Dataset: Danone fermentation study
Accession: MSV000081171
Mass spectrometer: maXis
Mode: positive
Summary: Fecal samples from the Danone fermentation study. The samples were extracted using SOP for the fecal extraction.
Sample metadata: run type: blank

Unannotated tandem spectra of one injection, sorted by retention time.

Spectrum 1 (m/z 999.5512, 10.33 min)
{"mz_array": [337.1042, 338.1060, 339.1098, 685.4343, 686.4416], "intensity_array": [100.0, 21.1, 3.5, 19.3, 5.9]}

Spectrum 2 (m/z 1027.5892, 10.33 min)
{"mz_array": [365.1354, 366.1381, 367.1425, 685.4338, 686.4414, 687.4313, 1025.6493], "intensity_array": [100.0, 18.9, 5.0, 11.0, 4.2, 2.1, 3.9]}

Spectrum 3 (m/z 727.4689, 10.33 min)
{"mz_array": [685.4352, 686.4384, 687.4399], "intensity_array": [100.0, 42.6, 10.7]}

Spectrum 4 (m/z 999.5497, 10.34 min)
{"mz_array": [337.1047, 338.1075, 339.1085, 685.4317, 686.4372, 687.4509, 999.5519], "intensity_array": [100.0, 22.6, 3.6, 16.3, 7.0, 2.6, 3.2]}

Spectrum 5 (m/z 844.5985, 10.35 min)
{"mz_array": [87.0419, 365.1370, 758.0179, 840.9061, 841.2246, 841.5823, 841.9200, 842.0899, 842.5835, 843.0701], "intensity_array": [57.1, 40.8, 53.5, 44.4, 71.1, 100.0, 40.8, 69.0, 74.7, 47.2]}

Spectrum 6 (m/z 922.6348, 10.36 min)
{"mz_array": [200.1201, 261.1339, 677.9868, 918.9588, 919.2972, 919.6387, 919.9996, 920.1530, 920.6857, 922.6442], "intensity_array": [12.3, 15.0, 11.9, 26.0, 34.1, 41.5, 18.4, 12.1, 19.9, 100.0]}

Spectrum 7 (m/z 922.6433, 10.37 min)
{"mz_array": [81.0293, 685.4454, 918.6364, 918.9861, 919.3001, 919.6426, 919.9879, 920.1570, 920.6456, 922.6414], "intensity_array": [24.3, 21.4, 23.5, 24.3, 60.4, 71.0, 32.0, 30.8, 40.8, 100.0]}

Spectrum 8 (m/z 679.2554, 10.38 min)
{"mz_array": [337.1031, 365.1360, 366.1362, 439.1995, 495.2646, 551.3309, 607.3967, 663.4540, 664.4592, 677.4102], "intensity_array": [56.1, 100.0, 21.9, 13.6, 19.9, 18.7, 16.5, 30.3, 16.9, 21.8]}

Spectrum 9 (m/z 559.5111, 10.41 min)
{"mz_array": [87.0349, 179.0645, 203.1265, 226.9498, 242.2737, 337.1037, 425.3083, 557.3656, 557.5023, 559.5153], "intensity_array": [3.5, 3.1, 4.7, 4.9, 3.1, 3.6, 3.2, 4.6, 3.3, 100.0]}

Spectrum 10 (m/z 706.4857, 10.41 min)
{"mz_array": [87.0422, 273.1888, 365.1353, 366.1357, 367.1458, 704.4636, 704.5034, 704.8420, 704.9658, 706.4855], "intensity_array": [4.3, 6.6, 100.0, 22.4, 6.1, 10.9, 5.0, 8.0, 9.4, 36.7]}

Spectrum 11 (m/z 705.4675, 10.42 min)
{"mz_array": [87.0418, 229.1432, 365.1346, 366.1354, 389.2635, 686.7921, 687.1354, 699.1629, 703.8053, 705.4666], "intensity_array": [9.7, 7.4, 100.0, 12.3, 8.4, 9.8, 8.5, 7.5, 8.4, 42.2]}

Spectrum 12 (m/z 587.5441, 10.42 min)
{"mz_array": [337.0967, 365.1385, 408.2166, 447.2885, 494.4238, 543.3456, 584.4061, 585.1890, 585.9250, 587.5467], "intensity_array": [4.2, 5.7, 2.4, 2.4, 2.3, 2.6, 3.8, 2.9, 3.0, 100.0]}

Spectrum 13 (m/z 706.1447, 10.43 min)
{"mz_array": [87.0456, 117.0905, 175.1344, 203.1304, 365.1372, 366.1375, 687.1359, 704.1442, 704.4785, 706.1436], "intensity_array": [8.9, 6.2, 5.1, 4.8, 100.0, 15.8, 5.7, 8.6, 15.7, 52.2]}

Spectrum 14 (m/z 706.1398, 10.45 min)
{"mz_array": [87.0434, 117.0868, 200.1187, 365.1343, 366.1352, 687.4705, 703.8099, 704.1481, 704.4875, 706.1436], "intensity_array": [11.8, 6.5, 7.3, 100.0, 15.0, 5.7, 7.9, 14.4, 9.9, 67.1]}

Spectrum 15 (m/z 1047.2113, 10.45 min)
{"mz_array": [87.0436, 383.2831, 533.3309, 1024.2002, 1024.6954, 1025.2025, 1044.2285, 1044.7300, 1045.2289, 1047.2111], "intensity_array": [6.1, 4.2, 5.8, 4.6, 8.6, 5.8, 15.2, 13.7, 13.0, 100.0]}

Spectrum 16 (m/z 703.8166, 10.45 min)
{"mz_array": [87.0425, 117.0903, 175.1269, 291.2178, 315.2034, 365.1346, 366.1402, 699.9752, 700.4802, 700.5992], "intensity_array": [52.6, 18.5, 17.6, 12.0, 11.5, 100.0, 12.9, 11.8, 52.1, 12.2]}

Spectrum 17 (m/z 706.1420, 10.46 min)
{"mz_array": [81.0285, 87.0415, 117.0895, 229.1404, 365.1322, 366.1387, 703.8201, 704.1510, 704.4811, 706.1436], "intensity_array": [8.1, 9.4, 8.4, 7.1, 56.2, 16.3, 14.1, 14.3, 21.0, 100.0]}

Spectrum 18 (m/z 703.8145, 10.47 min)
{"mz_array": [81.0275, 87.0430, 117.0885, 215.1429, 229.1455, 365.1347, 366.1456, 699.9780, 700.4881, 703.8112], "intensity_array": [19.4, 31.2, 15.7, 18.7, 13.7, 100.0, 23.7, 15.3, 18.1, 23.2]}

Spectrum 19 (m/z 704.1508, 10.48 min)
{"mz_array": [81.0307, 87.0434, 117.0896, 166.0950, 200.1210, 365.1330, 366.1357, 690.1336, 700.4728, 704.1490], "intensity_array": [13.9, 15.4, 12.4, 8.8, 13.4, 100.0, 9.1, 8.5, 8.5, 32.9]}

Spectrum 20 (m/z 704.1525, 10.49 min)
{"mz_array": [81.0313, 87.0428, 117.0899, 258.1662, 365.1371, 366.1427, 429.2919, 701.4838, 702.4915, 704.1497], "intensity_array": [14.5, 51.5, 35.7, 10.3, 100.0, 17.6, 11.4, 11.8, 14.9, 31.5]}

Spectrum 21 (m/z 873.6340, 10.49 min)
{"mz_array": [337.1061, 362.9395, 559.4261, 559.5151, 560.5156, 561.5261, 823.5722, 870.6011, 870.6519, 871.6265], "intensity_array": [3.2, 2.5, 2.9, 100.0, 25.9, 12.3, 2.8, 6.4, 2.6, 4.2]}

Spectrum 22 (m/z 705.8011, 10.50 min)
{"mz_array": [81.0297, 87.0423, 101.0936, 203.1242, 273.1899, 365.1355, 366.1428, 703.8137, 704.1525, 705.7992], "intensity_array": [7.7, 16.1, 4.6, 5.8, 6.6, 39.4, 8.6, 20.6, 15.2, 100.0]}

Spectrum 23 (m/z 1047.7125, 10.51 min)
{"mz_array": [87.0425, 203.1250, 1023.7207, 1024.2158, 1024.6963, 1044.2246, 1044.7296, 1045.2312, 1045.7406, 1047.7106], "intensity_array": [21.3, 5.0, 4.8, 6.4, 8.3, 23.2, 21.9, 23.7, 5.5, 100.0]}

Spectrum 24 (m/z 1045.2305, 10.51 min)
{"mz_array": [87.0434, 203.1352, 229.1422, 261.1637, 457.2877, 1023.7150, 1024.2148, 1024.7064, 1042.2480, 1045.2236], "intensity_array": [100.0, 19.7, 24.2, 18.0, 21.7, 45.1, 27.9, 41.8, 40.6, 93.0]}

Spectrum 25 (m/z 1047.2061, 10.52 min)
{"mz_array": [87.0426, 200.1167, 1023.6921, 1024.1721, 1024.7026, 1042.7523, 1044.2235, 1044.7236, 1045.2344, 1047.2042], "intensity_array": [7.4, 4.6, 4.9, 3.7, 5.4, 3.7, 37.1, 25.2, 24.8, 100.0]}

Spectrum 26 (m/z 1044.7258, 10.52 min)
{"mz_array": [87.0428, 117.0900, 203.1257, 1000.6764, 1023.6765, 1024.2054, 1024.7034, 1041.7493, 1042.2500, 1044.7363], "intensity_array": [69.5, 20.6, 20.1, 23.5, 18.9, 41.0, 35.2, 20.9, 45.9, 100.0]}

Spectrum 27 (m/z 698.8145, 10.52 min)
{"mz_array": [81.0287, 87.0417, 101.0934, 117.0895, 145.0851, 200.1143, 559.5092, 560.5189, 695.4691, 696.4640], "intensity_array": [51.7, 82.0, 41.5, 37.6, 32.7, 42.9, 100.0, 86.9, 41.5, 37.1]}

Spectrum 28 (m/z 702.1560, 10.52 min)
{"mz_array": [87.0430, 117.0899, 186.1247, 200.1225, 258.1634, 365.1368, 698.4552, 698.9572, 699.4748, 699.9802], "intensity_array": [100.0, 40.0, 22.3, 36.6, 27.6, 33.2, 46.1, 42.9, 88.7, 75.9]}

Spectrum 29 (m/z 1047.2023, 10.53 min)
{"mz_array": [87.0436, 101.0929, 203.1284, 417.2570, 1023.6854, 1024.2113, 1044.2301, 1044.7256, 1045.2325, 1047.2084], "intensity_array": [4.8, 2.5, 2.8, 3.2, 3.1, 5.8, 26.9, 22.0, 24.7, 100.0]}

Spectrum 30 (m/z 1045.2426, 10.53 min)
{"mz_array": [87.0434, 200.1225, 233.1750, 1023.6970, 1024.1868, 1024.7314, 1038.7101, 1041.7400, 1042.7432, 1045.2288], "intensity_array": [100.0, 17.6, 16.7, 46.2, 24.4, 25.6, 17.0, 17.6, 28.9, 98.4]}

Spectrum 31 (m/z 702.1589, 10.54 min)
{"mz_array": [81.0307, 87.0431, 117.0907, 258.1634, 365.1368, 698.4511, 698.9548, 699.4640, 699.9761, 700.4739], "intensity_array": [44.9, 94.0, 72.6, 32.8, 87.1, 54.2, 95.8, 100.0, 68.1, 32.2]}

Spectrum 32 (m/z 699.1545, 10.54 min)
{"mz_array": [87.0426, 117.0917, 229.1432, 337.1060, 559.5347, 560.5142, 695.4800, 695.7324, 696.0078, 696.4712], "intensity_array": [86.2, 67.9, 69.5, 59.6, 64.9, 100.0, 51.1, 72.5, 59.6, 76.3]}

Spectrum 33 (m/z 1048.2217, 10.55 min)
{"mz_array": [87.0430, 1023.7090, 1024.2043, 1044.2273, 1044.7323, 1045.2242, 1045.7356, 1046.2445, 1046.7035, 1048.2170], "intensity_array": [7.5, 3.6, 4.3, 16.9, 28.7, 17.8, 18.3, 8.1, 100.0, 61.0]}

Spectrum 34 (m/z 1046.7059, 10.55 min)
{"mz_array": [87.0417, 175.1295, 203.1239, 417.2437, 603.3969, 1023.6805, 1024.2081, 1044.2039, 1044.7328, 1046.7072], "intensity_array": [10.2, 3.8, 4.4, 4.5, 4.0, 5.4, 14.3, 14.7, 19.4, 100.0]}

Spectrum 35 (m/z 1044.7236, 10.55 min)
{"mz_array": [87.0428, 175.1340, 200.1232, 261.1726, 349.2574, 960.6575, 1023.7086, 1024.2006, 1042.2440, 1044.7308], "intensity_array": [100.0, 23.8, 35.0, 26.6, 22.4, 29.4, 54.2, 36.0, 23.8, 96.8]}

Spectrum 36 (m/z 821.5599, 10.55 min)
{"mz_array": [101.0687, 215.1367, 229.1415, 559.4970, 797.5402, 803.2116, 818.5768, 819.5821, 819.9069, 821.5495], "intensity_array": [18.2, 15.6, 20.2, 19.2, 14.7, 19.5, 21.2, 25.4, 15.0, 100.0]}

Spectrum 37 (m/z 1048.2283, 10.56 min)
{"mz_array": [87.0422, 1023.7136, 1024.2181, 1044.2312, 1044.7327, 1045.2250, 1045.7417, 1046.2313, 1046.7076, 1048.2267], "intensity_array": [10.1, 5.3, 6.7, 22.8, 40.3, 22.8, 13.1, 5.8, 100.0, 81.8]}

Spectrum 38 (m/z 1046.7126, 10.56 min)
{"mz_array": [81.0295, 87.0429, 203.1278, 1023.7141, 1024.2086, 1024.7000, 1044.1213, 1044.2274, 1044.7378, 1046.7056], "intensity_array": [4.2, 11.3, 6.7, 8.0, 8.7, 7.0, 4.9, 21.6, 23.0, 100.0]}

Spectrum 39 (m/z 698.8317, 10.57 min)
{"mz_array": [81.0290, 87.0448, 157.1039, 233.1682, 559.5081, 560.5139, 561.5220, 695.2175, 695.4807, 696.4897], "intensity_array": [37.4, 100.0, 32.1, 37.4, 59.3, 41.7, 38.0, 32.1, 59.9, 42.8]}

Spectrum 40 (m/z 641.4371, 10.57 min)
{"mz_array": [87.0404, 99.0731, 101.0696, 158.9597, 226.9529, 227.9524, 283.2657, 311.2888, 638.6003, 639.6269], "intensity_array": [40.5, 33.6, 100.0, 36.2, 44.8, 42.2, 65.5, 51.7, 57.7, 39.6]}

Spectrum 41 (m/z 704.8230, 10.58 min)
{"mz_array": [81.0301, 87.0424, 117.0891, 175.1314, 215.1424, 244.1643, 287.1859, 365.1352, 366.1377, 702.8323], "intensity_array": [10.3, 22.0, 28.4, 10.8, 9.2, 11.8, 9.8, 100.0, 15.7, 8.2]}

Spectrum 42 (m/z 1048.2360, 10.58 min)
{"mz_array": [87.0454, 1023.7006, 1024.7068, 1044.2272, 1044.7217, 1045.2308, 1045.7473, 1046.1887, 1046.2545, 1046.7083], "intensity_array": [7.0, 5.4, 9.1, 12.0, 15.5, 21.0, 13.7, 5.9, 12.5, 100.0]}

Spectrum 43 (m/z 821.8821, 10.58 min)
{"mz_array": [200.1241, 559.4962, 685.4276, 700.4689, 803.2313, 818.5765, 819.9033, 820.2344, 820.3275, 821.8831], "intensity_array": [15.8, 14.5, 16.4, 17.1, 23.3, 23.0, 26.0, 47.0, 18.1, 100.0]}

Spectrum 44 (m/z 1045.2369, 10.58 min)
{"mz_array": [81.0302, 87.0420, 175.1291, 337.1084, 371.2409, 1024.2212, 1024.6937, 1042.2670, 1043.2488, 1045.2338], "intensity_array": [14.1, 24.5, 19.6, 16.3, 20.3, 19.3, 13.7, 17.0, 20.3, 100.0]}

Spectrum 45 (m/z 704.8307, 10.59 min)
{"mz_array": [81.0300, 87.0423, 117.0904, 175.1351, 267.1748, 273.1846, 313.2004, 365.1343, 366.1400, 704.8274], "intensity_array": [11.8, 14.9, 17.9, 9.8, 8.0, 11.5, 9.2, 100.0, 16.8, 13.6]}

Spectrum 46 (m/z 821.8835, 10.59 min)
{"mz_array": [115.0762, 203.1216, 295.8563, 337.1065, 803.2319, 818.5908, 819.2350, 819.9034, 820.2322, 821.8904], "intensity_array": [18.3, 15.6, 12.2, 18.3, 17.6, 12.9, 12.9, 29.0, 63.9, 100.0]}

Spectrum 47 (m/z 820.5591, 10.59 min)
{"mz_array": [87.0426, 686.4257, 803.2279, 816.0599, 816.5613, 817.0807, 817.5508, 818.2679, 818.6975, 820.5554], "intensity_array": [45.3, 15.8, 18.7, 29.6, 53.1, 18.3, 21.2, 18.0, 16.1, 100.0]}

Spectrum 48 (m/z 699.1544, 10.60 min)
{"mz_array": [81.0319, 87.0405, 117.0890, 175.1346, 186.1217, 215.1405, 226.9524, 559.5200, 621.4263, 661.4601], "intensity_array": [50.9, 49.6, 100.0, 32.9, 32.4, 29.6, 38.4, 30.6, 25.0, 27.8]}

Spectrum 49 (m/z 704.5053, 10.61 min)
{"mz_array": [81.0299, 87.0433, 117.0919, 175.1330, 186.1224, 200.1185, 244.1654, 273.1857, 365.1355, 366.1414], "intensity_array": [10.1, 17.2, 17.7, 9.4, 7.8, 8.1, 7.6, 7.5, 100.0, 14.6]}

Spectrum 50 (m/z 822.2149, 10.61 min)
{"mz_array": [87.0430, 226.9525, 591.3777, 685.4359, 786.0252, 818.5602, 819.8972, 820.2348, 820.5553, 822.2231], "intensity_array": [32.5, 16.7, 16.1, 17.9, 16.4, 19.1, 34.6, 39.4, 90.2, 100.0]}

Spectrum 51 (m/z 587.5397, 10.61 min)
{"mz_array": [98.9591, 182.9698, 243.2818, 271.2388, 337.1027, 428.8681, 584.3937, 585.4784, 585.5220, 587.5452], "intensity_array": [3.4, 3.3, 3.9, 3.0, 5.8, 3.6, 5.7, 4.9, 4.6, 100.0]}

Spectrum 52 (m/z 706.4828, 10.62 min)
{"mz_array": [117.0899, 175.1301, 233.1733, 258.1624, 365.1359, 366.1368, 704.1561, 704.4785, 704.8278, 706.4857], "intensity_array": [4.9, 3.9, 3.7, 4.4, 43.8, 8.9, 8.6, 7.8, 7.1, 100.0]}

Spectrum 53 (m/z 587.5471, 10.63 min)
{"mz_array": [157.1010, 242.2823, 272.9749, 281.2944, 337.0992, 365.1273, 584.3936, 584.8867, 585.5556, 587.5460], "intensity_array": [2.3, 4.2, 2.3, 2.9, 6.2, 3.5, 3.5, 2.8, 3.6, 100.0]}

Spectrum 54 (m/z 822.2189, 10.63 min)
{"mz_array": [200.1253, 337.1046, 685.4376, 786.5620, 818.6841, 819.3929, 819.8950, 820.2394, 820.5583, 822.2154], "intensity_array": [17.1, 11.6, 25.8, 12.5, 12.0, 14.5, 18.3, 30.6, 49.9, 100.0]}

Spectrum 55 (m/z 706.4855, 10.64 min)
{"mz_array": [81.0299, 117.0889, 186.1225, 233.1746, 365.1343, 366.1414, 703.8234, 704.4916, 704.8274, 706.4858], "intensity_array": [6.1, 5.9, 7.2, 4.7, 47.2, 10.3, 5.9, 11.9, 7.1, 100.0]}

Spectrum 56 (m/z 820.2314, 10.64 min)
{"mz_array": [87.0419, 203.1271, 332.9118, 685.4273, 816.0598, 816.5696, 817.1058, 817.5650, 818.6019, 820.2294], "intensity_array": [53.4, 50.3, 29.6, 35.4, 74.6, 100.0, 29.6, 40.7, 29.6, 66.7]}

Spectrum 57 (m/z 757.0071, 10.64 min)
{"mz_array": [117.0894, 561.3568, 728.5029, 733.9927, 753.2697, 754.0194, 754.4877, 754.5250, 755.0333, 755.4515], "intensity_array": [51.5, 40.4, 43.4, 42.4, 47.5, 59.6, 46.4, 51.5, 100.0, 48.5]}

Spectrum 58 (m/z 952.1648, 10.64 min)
{"mz_array": [101.0723, 157.1215, 166.1305, 340.2350, 353.2304, 567.3558, 568.4079, 738.8015, 949.6934, 952.1603], "intensity_array": [22.5, 28.3, 18.9, 17.8, 20.4, 17.8, 17.3, 17.3, 27.2, 100.0]}

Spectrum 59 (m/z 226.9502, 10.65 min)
{"mz_array": [90.9747, 117.9771, 140.9934, 145.9422, 158.9635, 159.9679, 161.9677, 179.9805, 184.9918, 186.1047], "intensity_array": [100.0, 10.3, 4.2, 3.3, 42.5, 7.8, 4.7, 3.6, 3.5, 3.3]}

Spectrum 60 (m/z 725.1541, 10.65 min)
{"mz_array": [663.4490, 685.4363, 686.4377, 687.4428, 706.4810, 721.5067, 722.4859, 723.1609, 723.4922, 725.1475], "intensity_array": [4.8, 100.0, 36.5, 8.8, 5.6, 4.6, 5.5, 5.3, 10.7, 26.6]}

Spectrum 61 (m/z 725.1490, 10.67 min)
{"mz_array": [87.0442, 229.1450, 685.4369, 686.4398, 687.4507, 721.5070, 722.5092, 723.1702, 723.4918, 725.1505], "intensity_array": [12.7, 6.4, 100.0, 31.5, 8.2, 7.1, 6.6, 6.6, 12.3, 41.4]}

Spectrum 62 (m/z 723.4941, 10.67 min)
{"mz_array": [87.0430, 200.1197, 685.4373, 686.4454, 687.4351, 719.9957, 721.4778, 721.5074, 721.8430, 723.5008], "intensity_array": [10.4, 6.6, 100.0, 27.8, 9.0, 6.8, 12.3, 10.8, 6.8, 12.2]}

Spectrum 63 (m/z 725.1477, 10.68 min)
{"mz_array": [87.0436, 685.4351, 686.4393, 687.4445, 706.4841, 721.5082, 722.5049, 723.1688, 723.5057, 725.1578], "intensity_array": [19.5, 100.0, 28.2, 18.4, 7.0, 8.4, 7.6, 19.3, 20.4, 62.4]}

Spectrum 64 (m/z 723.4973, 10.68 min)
{"mz_array": [87.0435, 200.1104, 264.1824, 587.5560, 685.4335, 686.4439, 720.4847, 721.4868, 721.8422, 723.4993], "intensity_array": [11.2, 7.3, 7.0, 6.9, 100.0, 34.5, 11.1, 15.1, 11.6, 21.2]}

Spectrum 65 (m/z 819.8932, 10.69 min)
{"mz_array": [87.0415, 481.3071, 519.3577, 787.5475, 815.5614, 816.0706, 816.5676, 817.4146, 817.5721, 819.9009], "intensity_array": [34.3, 34.7, 19.7, 21.9, 48.2, 100.0, 54.4, 19.0, 27.0, 56.9]}

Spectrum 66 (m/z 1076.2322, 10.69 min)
{"mz_array": [145.0882, 217.1927, 417.2470, 899.1780, 1047.1920, 1057.0197, 1073.2474, 1073.7401, 1074.2384, 1076.2234], "intensity_array": [7.5, 5.8, 5.8, 5.6, 6.6, 6.1, 19.4, 22.6, 16.0, 100.0]}

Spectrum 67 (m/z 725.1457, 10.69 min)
{"mz_array": [87.0430, 99.0790, 663.4498, 685.4352, 686.4398, 687.4495, 722.5081, 723.1698, 723.4995, 725.1490], "intensity_array": [16.8, 5.8, 7.1, 97.2, 42.3, 5.4, 6.6, 12.5, 27.1, 100.0]}

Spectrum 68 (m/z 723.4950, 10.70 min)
{"mz_array": [87.0407, 663.4516, 685.4389, 686.4411, 687.4293, 704.4745, 720.4981, 720.7917, 721.4834, 723.4973], "intensity_array": [9.7, 12.9, 100.0, 31.4, 11.1, 9.2, 15.3, 11.7, 11.9, 24.8]}

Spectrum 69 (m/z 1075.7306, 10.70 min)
{"mz_array": [87.0450, 308.9514, 641.4205, 1052.7308, 1053.2094, 1053.7299, 1071.7700, 1073.2227, 1073.7617, 1075.7426], "intensity_array": [37.2, 9.9, 7.2, 13.5, 13.5, 15.9, 7.2, 24.4, 23.1, 100.0]}

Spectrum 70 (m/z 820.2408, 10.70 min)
{"mz_array": [87.0434, 203.1235, 229.1449, 816.0657, 816.5637, 817.0656, 817.6441, 818.2581, 818.6130, 820.2341], "intensity_array": [34.3, 28.4, 20.7, 48.0, 50.2, 62.4, 30.3, 22.1, 20.3, 100.0]}

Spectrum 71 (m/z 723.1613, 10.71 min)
{"mz_array": [87.0421, 117.0897, 663.4564, 685.4375, 686.4318, 709.4839, 720.4819, 721.5075, 721.5868, 723.1627], "intensity_array": [32.2, 9.6, 7.7, 100.0, 21.9, 8.0, 9.0, 23.2, 9.9, 30.2]}

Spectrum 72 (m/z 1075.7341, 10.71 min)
{"mz_array": [87.0416, 246.0044, 337.1129, 474.1158, 823.5449, 1054.2186, 1073.2504, 1073.3959, 1073.7596, 1075.7212], "intensity_array": [16.8, 5.3, 7.2, 4.8, 5.1, 8.1, 13.2, 6.7, 22.7, 100.0]}

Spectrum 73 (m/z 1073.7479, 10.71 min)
{"mz_array": [87.0420, 284.1592, 603.4105, 700.8394, 988.7221, 1050.3367, 1053.1991, 1053.2653, 1071.2738, 1073.7557], "intensity_array": [44.6, 50.8, 30.0, 30.8, 29.2, 33.1, 35.4, 31.5, 33.1, 100.0]}

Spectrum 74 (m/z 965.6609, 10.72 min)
{"mz_array": [87.0435, 157.1204, 177.1164, 932.1134, 933.1351, 961.1575, 961.6776, 963.1803, 963.6796, 965.6602], "intensity_array": [12.7, 12.7, 12.4, 9.0, 11.3, 14.7, 17.3, 19.4, 20.5, 100.0]}

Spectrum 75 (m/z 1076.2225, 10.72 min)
{"mz_array": [87.0434, 100.0857, 203.1289, 1053.7137, 1055.7087, 1073.2548, 1073.6682, 1073.7502, 1074.2578, 1076.2319], "intensity_array": [10.5, 5.0, 6.7, 4.5, 4.8, 22.3, 5.3, 31.3, 17.6, 100.0]}

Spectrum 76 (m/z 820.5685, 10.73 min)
{"mz_array": [87.0426, 359.2195, 786.5568, 787.5587, 816.0469, 816.4594, 816.5647, 817.5701, 818.5723, 820.5704], "intensity_array": [46.0, 23.4, 20.6, 21.8, 20.6, 20.6, 66.9, 24.2, 27.4, 100.0]}

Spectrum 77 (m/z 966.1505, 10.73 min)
{"mz_array": [892.6122, 921.5977, 931.6270, 942.6535, 961.6358, 962.6711, 963.1920, 963.6885, 964.1802, 966.1584], "intensity_array": [11.9, 9.3, 9.3, 14.4, 9.3, 18.2, 40.9, 21.7, 19.7, 100.0]}

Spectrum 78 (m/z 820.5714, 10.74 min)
{"mz_array": [87.0431, 341.2001, 591.3784, 816.5714, 817.0544, 817.1143, 817.4619, 817.5860, 818.6078, 820.5735], "intensity_array": [29.1, 23.1, 27.5, 51.4, 29.5, 44.6, 23.5, 27.5, 53.8, 100.0]}

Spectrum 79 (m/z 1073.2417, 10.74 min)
{"mz_array": [81.0278, 87.0424, 157.1222, 200.1243, 287.1969, 1002.7711, 1052.7197, 1069.6921, 1071.2544, 1073.2518], "intensity_array": [17.3, 100.0, 26.2, 15.2, 16.9, 14.8, 33.8, 13.9, 15.2, 80.2]}

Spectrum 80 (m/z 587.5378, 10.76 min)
{"mz_array": [186.1228, 226.9548, 326.8664, 450.9971, 536.8696, 539.9647, 567.0186, 585.2786, 585.3896, 585.5291], "intensity_array": [53.6, 96.5, 100.0, 66.1, 66.1, 51.8, 57.2, 60.7, 62.5, 67.9]}

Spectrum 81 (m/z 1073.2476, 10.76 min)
{"mz_array": [203.1322, 479.3222, 824.5701, 989.2003, 1024.6960, 1052.7097, 1053.2173, 1053.7390, 1071.2777, 1073.2435], "intensity_array": [83.3, 28.0, 30.3, 37.9, 41.7, 31.8, 47.0, 54.5, 59.1, 100.0]}

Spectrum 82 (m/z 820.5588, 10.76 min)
{"mz_array": [87.0447, 763.5009, 775.5146, 787.0475, 806.5367, 816.5637, 818.5760, 818.9051, 818.9474, 820.5654], "intensity_array": [29.4, 26.7, 22.0, 23.5, 25.5, 82.3, 29.0, 18.8, 21.6, 100.0]}

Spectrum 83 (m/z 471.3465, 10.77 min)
{"mz_array": [200.0680, 213.1068, 246.9863, 268.9749, 273.0708, 337.1024, 338.1044, 401.9986, 468.5551, 469.3844], "intensity_array": [17.6, 15.3, 15.3, 25.0, 18.2, 100.0, 22.7, 30.7, 37.5, 20.4]}

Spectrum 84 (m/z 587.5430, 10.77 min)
{"mz_array": [101.0741, 226.9495, 242.2843, 245.0517, 274.9287, 284.9971, 553.3536, 584.3935, 585.5360, 587.5443], "intensity_array": [4.2, 4.3, 4.2, 2.7, 2.8, 3.8, 2.8, 3.3, 7.2, 100.0]}

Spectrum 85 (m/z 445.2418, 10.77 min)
{"mz_array": [79.0906, 158.9640, 242.9231, 259.0488, 333.1076, 343.1738, 389.1637, 399.2305, 443.3298, 445.2369], "intensity_array": [3.5, 4.2, 4.6, 3.5, 5.2, 3.6, 5.9, 5.4, 20.5, 100.0]}

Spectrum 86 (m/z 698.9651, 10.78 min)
{"mz_array": [87.0435, 90.9755, 115.0714, 117.0913, 215.1486, 508.8748, 695.2256, 695.4324, 696.4974, 698.9589], "intensity_array": [30.2, 21.6, 19.8, 14.5, 18.1, 11.5, 20.7, 13.0, 15.1, 100.0]}

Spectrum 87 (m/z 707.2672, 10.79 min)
{"mz_array": [81.0312, 247.8268, 337.0984, 365.1362, 366.1377, 438.2935, 704.4800, 704.9697, 705.4687, 705.6017], "intensity_array": [4.4, 5.8, 7.7, 100.0, 28.0, 4.5, 4.9, 9.3, 24.3, 4.2]}

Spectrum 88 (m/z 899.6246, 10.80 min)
{"mz_array": [81.0288, 120.8823, 331.1821, 559.5190, 560.5205, 896.9537, 897.5712, 897.6097, 897.9626, 899.6248], "intensity_array": [13.4, 15.8, 13.4, 33.7, 15.3, 18.2, 12.9, 12.9, 46.0, 100.0]}

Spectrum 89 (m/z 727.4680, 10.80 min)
{"mz_array": [87.0436, 685.4330, 686.4369, 724.1734, 724.5001, 724.8145, 725.1476, 725.4911, 725.8246, 727.4729], "intensity_array": [6.5, 45.1, 21.8, 5.2, 7.1, 70.3, 81.7, 100.0, 91.2, 14.8]}

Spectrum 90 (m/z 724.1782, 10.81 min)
{"mz_array": [81.0297, 87.0437, 117.0893, 186.1220, 203.1280, 685.4349, 686.4404, 721.5084, 722.5116, 724.1782], "intensity_array": [16.0, 19.9, 19.4, 16.7, 11.0, 100.0, 35.0, 18.9, 12.4, 33.4]}

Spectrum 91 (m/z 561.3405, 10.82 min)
{"mz_array": [310.3087, 457.2746, 559.3113, 559.3809, 559.5167], "intensity_array": [2.4, 2.5, 2.6, 22.1, 100.0]}

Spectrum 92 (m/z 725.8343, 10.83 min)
{"mz_array": [87.0427, 117.0905, 685.4368, 686.4387, 687.4401, 723.1635, 723.5021, 723.8391, 724.1862, 725.8276], "intensity_array": [14.3, 11.6, 47.5, 24.2, 7.9, 9.8, 27.1, 27.1, 10.7, 100.0]}

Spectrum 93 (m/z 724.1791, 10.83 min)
{"mz_array": [81.0302, 87.0420, 117.0925, 233.1723, 365.1310, 685.4337, 686.4391, 721.5070, 722.1915, 724.1801], "intensity_array": [26.1, 33.5, 23.4, 17.4, 15.2, 100.0, 85.8, 32.4, 15.1, 25.4]}

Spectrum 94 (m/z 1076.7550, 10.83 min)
{"mz_array": [87.0431, 233.1682, 894.2901, 905.0026, 1048.2078, 1052.7285, 1073.2529, 1073.7513, 1074.2393, 1074.7363], "intensity_array": [99.4, 21.5, 20.4, 19.9, 26.9, 48.9, 47.8, 51.6, 100.0, 45.7]}

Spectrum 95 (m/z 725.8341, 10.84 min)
{"mz_array": [81.0298, 87.0425, 186.1246, 685.4338, 686.4407, 723.1675, 723.4965, 723.8457, 724.1763, 725.8296], "intensity_array": [8.5, 12.6, 7.5, 38.2, 22.2, 17.1, 14.9, 11.5, 14.0, 100.0]}

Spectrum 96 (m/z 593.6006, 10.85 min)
{"mz_array": [309.3258, 310.3058, 311.3091, 327.3337, 352.8885, 456.9338, 590.0677, 590.7388, 591.4332, 593.5930], "intensity_array": [16.1, 100.0, 16.7, 18.1, 8.6, 9.2, 13.5, 12.6, 9.5, 78.2]}

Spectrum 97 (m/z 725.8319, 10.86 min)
{"mz_array": [99.0781, 215.1502, 247.8284, 685.4369, 686.4385, 718.5121, 723.4967, 723.8314, 724.1796, 725.8295], "intensity_array": [4.0, 4.6, 3.4, 36.5, 13.5, 4.1, 6.2, 6.9, 6.4, 100.0]}

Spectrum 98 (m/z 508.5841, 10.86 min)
{"mz_array": [89.0594, 90.9799, 172.9591, 284.2914, 383.1165, 440.9555, 505.2903, 506.2831, 506.3307, 508.5821], "intensity_array": [6.8, 5.9, 6.5, 5.9, 8.3, 6.5, 10.8, 8.1, 6.7, 100.0]}

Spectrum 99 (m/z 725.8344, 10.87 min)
{"mz_array": [87.0420, 117.0911, 186.1221, 685.4337, 686.4335, 722.5048, 723.5009, 723.8473, 724.1707, 725.8304], "intensity_array": [6.0, 7.4, 8.1, 45.1, 20.6, 5.9, 10.5, 10.7, 14.0, 100.0]}

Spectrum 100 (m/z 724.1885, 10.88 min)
{"mz_array": [87.0420, 175.1307, 203.1285, 233.1781, 255.1585, 685.4337, 686.4366, 721.5018, 722.5300, 724.1810], "intensity_array": [33.0, 13.7, 13.2, 11.9, 11.4, 100.0, 58.8, 26.4, 13.8, 15.6]}

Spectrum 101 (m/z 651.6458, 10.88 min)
{"mz_array": [101.0663, 337.0674, 337.1035, 338.1063, 648.1011, 648.3904, 648.4487, 649.1155, 649.4493, 649.5477], "intensity_array": [2.4, 3.8, 100.0, 20.4, 4.2, 2.9, 11.0, 4.3, 2.4, 2.5]}

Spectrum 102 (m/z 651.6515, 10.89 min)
{"mz_array": [337.1030, 338.1079, 339.1096, 648.1060, 648.4384, 648.7733, 649.4119], "intensity_array": [100.0, 27.1, 3.7, 4.5, 11.0, 2.3, 2.7]}

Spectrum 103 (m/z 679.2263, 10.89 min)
{"mz_array": [226.9535, 337.1038, 338.1089, 365.1352, 366.1404, 367.1412, 495.2618, 663.4706, 677.4064, 677.4719], "intensity_array": [4.5, 49.2, 8.6, 100.0, 26.5, 3.7, 3.3, 3.9, 24.2, 3.3]}

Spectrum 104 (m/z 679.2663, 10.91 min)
{"mz_array": [337.1045, 338.1066, 365.1359, 366.1362, 367.1428, 551.3318, 631.4025, 663.4507, 675.4529, 677.4093], "intensity_array": [53.3, 8.7, 100.0, 17.3, 4.5, 4.1, 5.9, 7.1, 4.5, 23.1]}

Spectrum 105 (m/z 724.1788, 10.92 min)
{"mz_array": [87.0429, 117.0867, 233.1725, 685.4327, 686.4371, 687.4429, 721.5007, 721.5906, 722.4999, 724.1781], "intensity_array": [13.2, 23.4, 14.2, 100.0, 44.9, 18.2, 22.3, 16.8, 13.9, 29.7]}

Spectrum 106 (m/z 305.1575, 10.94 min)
{"mz_array": [80.9474, 90.9738, 91.0534, 113.0554, 203.1401, 210.0847, 238.9094, 305.1552], "intensity_array": [4.7, 5.0, 7.1, 7.2, 3.9, 2.7, 3.3, 100.0]}

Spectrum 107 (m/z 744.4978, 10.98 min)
{"mz_array": [87.0428, 200.1252, 226.9521, 725.5065, 725.8348, 726.1660, 741.4951, 742.5090, 742.8394, 744.4950], "intensity_array": [15.6, 10.2, 9.3, 8.5, 13.5, 7.8, 10.8, 20.5, 20.4, 100.0]}

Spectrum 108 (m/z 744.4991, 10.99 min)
{"mz_array": [87.0447, 203.1297, 539.3610, 725.4922, 741.1235, 741.1855, 741.5176, 742.5142, 742.8445, 744.4988], "intensity_array": [18.0, 8.1, 6.2, 7.1, 5.9, 6.0, 8.1, 29.9, 26.6, 100.0]}

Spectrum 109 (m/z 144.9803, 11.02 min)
{"mz_array": [121.9646, 131.9596, 144.9805], "intensity_array": [100.0, 10.4, 34.3]}

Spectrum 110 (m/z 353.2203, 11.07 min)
{"mz_array": [109.0729, 124.0853, 127.9715, 148.0883, 169.9168, 230.1398, 231.1418, 271.1656, 320.3860, 353.2206], "intensity_array": [4.1, 9.7, 4.6, 17.1, 5.7, 100.0, 18.7, 7.9, 6.1, 15.2]}

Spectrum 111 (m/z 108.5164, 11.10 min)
{"mz_array": [77.0005, 86.0094, 87.0032, 88.0038, 90.9459, 91.9079, 96.0081, 97.0071, 98.0162, 99.9410], "intensity_array": [8.3, 13.6, 85.1, 23.5, 9.2, 15.2, 100.0, 17.1, 37.8, 10.5]}

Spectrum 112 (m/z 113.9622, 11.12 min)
{"mz_array": [89.9988, 90.9462, 91.9460, 99.0053, 100.9425, 108.9572, 113.9624], "intensity_array": [1.4, 63.3, 3.6, 2.0, 13.5, 13.9, 100.0]}

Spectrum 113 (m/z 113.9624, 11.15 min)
{"mz_array": [90.9465, 100.9416, 108.9573, 113.9622], "intensity_array": [64.9, 11.0, 16.1, 100.0]}

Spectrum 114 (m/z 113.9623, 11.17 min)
{"mz_array": [90.9464, 99.0026, 100.9418, 108.9567, 113.9628], "intensity_array": [62.0, 1.7, 9.8, 17.5, 100.0]}

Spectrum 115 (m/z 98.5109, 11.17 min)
{"mz_array": [79.9783, 80.9722, 86.0050, 87.0033, 88.0032, 90.9465, 92.8758, 96.0083, 96.9808, 97.0067], "intensity_array": [7.4, 7.2, 8.1, 100.0, 22.9, 9.9, 6.9, 84.5, 6.9, 27.3]}

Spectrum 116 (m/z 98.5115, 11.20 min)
{"mz_array": [74.9355, 77.9996, 78.9967, 82.9436, 87.0025, 88.9993, 90.9338, 95.0113, 96.0083, 97.0092], "intensity_array": [4.0, 5.5, 4.1, 2.3, 100.0, 2.9, 2.5, 8.2, 55.5, 9.6]}

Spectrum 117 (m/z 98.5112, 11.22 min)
{"mz_array": [77.9951, 80.9724, 87.0031, 90.9473, 95.0080, 96.0083, 97.0082], "intensity_array": [7.4, 3.1, 100.0, 6.8, 4.2, 56.2, 20.8]}

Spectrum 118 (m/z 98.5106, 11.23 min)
{"mz_array": [74.9373, 77.9981, 80.9727, 86.0077, 87.0037, 88.0019, 89.0013, 90.9448, 96.0082, 97.0093], "intensity_array": [2.5, 14.5, 9.8, 8.6, 94.1, 3.6, 3.6, 7.4, 100.0, 29.0]}
